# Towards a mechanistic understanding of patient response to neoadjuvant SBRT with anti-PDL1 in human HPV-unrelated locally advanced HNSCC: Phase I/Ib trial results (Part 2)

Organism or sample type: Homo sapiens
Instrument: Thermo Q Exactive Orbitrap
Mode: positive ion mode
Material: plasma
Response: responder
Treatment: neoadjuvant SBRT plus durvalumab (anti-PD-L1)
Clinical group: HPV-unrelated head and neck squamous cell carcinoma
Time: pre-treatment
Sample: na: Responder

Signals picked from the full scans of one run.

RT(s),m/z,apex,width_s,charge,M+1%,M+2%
112,828.486,9.1e4,1,-,-,-
112,267.120,8.8e4,1,-,-,-
112,166.026,5.2e4,1,-,-,-
113,208.073,2.9e5,2,-,-,-
113,303.180,1.2e5,2,-,-,-
113,207.159,1.1e5,3,-,-,-
113,327.216,9.9e4,3,-,-,-
113,398.274,8.8e4,1,-,-,-
113,319.656,5.9e4,3,-,-,-
113,98.984,4.0e5,2,-,-,-
113,140.011,3.2e5,3,-,-,-
113,120.025,8.9e4,5,-,-,-
113,771.966,7.7e4,3,2,134,-
113,340.248,7.5e4,2,-,-,-
113,353.136,6.4e4,1,-,-,-
113,130.533,5.1e4,3,-,-,-
113,478.330,1.4e5,3,-,-,-
113,132.035,1.4e5,4,-,-,-
113,103.086,6.2e4,3,-,-,-
113,116.524,5.2e4,3,-,-,-
114,101.071,4.3e5,9,-,-,-
114,91.006,4.1e5,4,-,-,-
114,207.017,2.8e5,3,-,-,-
114,306.152,2.3e5,3,-,-,-
114,112.520,1.9e5,2,-,-,-
114,330.263,1.8e5,1,-,-,-
114,125.000,1.7e5,4,-,-,-
114,247.154,1.4e5,1,-,-,-
114,599.263,1.4e5,2,1,48,-
114,301.164,1.2e5,2,-,-,-
114,588.235,1.1e5,2,-,-,-
114,104.105,1.0e5,5,-,-,-
114,598.264,1.0e5,3,-,-,-
114,534.295,1.0e5,2,-,-,-
114,127.112,9.1e4,5,-,-,-
114,269.136,8.0e4,2,-,-,-
114,176.953,7.6e4,4,-,-,-
114,158.992,7.5e4,4,-,-,-
114,176.070,7.5e4,1,-,-,-
114,239.127,7.4e4,2,-,-,-
114,165.983,7.2e4,5,-,-,-
114,300.143,7.0e4,3,-,-,-
114,126.972,6.9e4,3,-,-,-
114,130.086,6.9e4,4,-,-,-
114,316.659,6.6e4,2,-,-,-
114,200.018,6.6e4,4,-,-,-
114,138.995,6.1e4,2,-,-,-
114,195.101,6.0e4,2,-,-,-
114,224.011,5.8e4,2,-,-,-
114,182.022,5.8e4,4,-,-,-
114,136.062,5.7e4,7,-,-,-
114,242.982,5.5e4,2,-,-,-
114,122.096,5.1e4,6,-,-,-
114,237.872,4.7e4,3,-,-,-
114,237.878,4.5e4,1,-,-,-
114,596.263,4.0e4,2,-,-,-
114,522.799,3.7e4,2,-,-,-
114,273.169,4.3e5,2,-,-,-
114,886.528,3.7e5,2,1,49,-
114,216.981,3.1e5,5,-,-,-
114,908.509,3.0e5,2,1,46,-
114,318.657,3.0e5,3,2,38,-
114,525.374,2.6e5,8,-,-,-
114,81.045,2.5e5,10,-,-,-
114,215.983,2.0e5,5,-,-,-
114,74.096,1.9e5,6,-,-,-
114,295.648,1.8e5,3,-,-,-
114,185.114,1.4e5,2,-,-,-
114,429.151,1.3e5,2,-,-,-
114,86.096,1.3e5,4,-,-,-
114,589.234,1.1e5,2,-,-,-
114,209.013,1.1e5,4,-,-,-
114,217.979,1.1e5,5,-,-,-
114,207.101,1.0e5,3,-,-,-
114,287.148,1.0e5,2,-,-,-
114,523.800,9.9e4,2,-,-,-
114,322.186,9.8e4,1,-,-,-
114,213.983,8.8e4,3,-,-,-
114,104.107,8.7e4,5,-,-,-
114,590.233,8.0e4,4,1,41,-
114,171.138,7.4e4,5,-,-,-
114,759.635,7.1e4,7,-,-,-
114,132.055,7.0e4,7,-,-,-
114,180.159,6.6e4,1,-,-,-
114,247.166,6.5e4,6,-,-,-
114,71.072,6.5e4,5,-,-,-
114,686.566,5.5e4,3,-,-,-
114,113.071,5.2e4,5,-,-,-
114,195.020,5.0e4,3,-,-,-
114,730.593,5.0e4,4,-,-,-
114,219.976,4.9e4,2,-,-,-
114,115.086,4.0e4,2,-,-,-
114,502.348,3.8e4,2,-,-,-
114,301.284,3.6e5,2,-,-,-
114,342.263,3.1e5,2,1,21,-
114,302.214,1.6e5,1,-,-,-
114,447.115,1.4e5,1,-,-,-
114,95.060,1.2e5,11,-,-,-
114,228.195,9.6e4,3,-,-,-
114,448.113,9.6e4,1,-,-,-
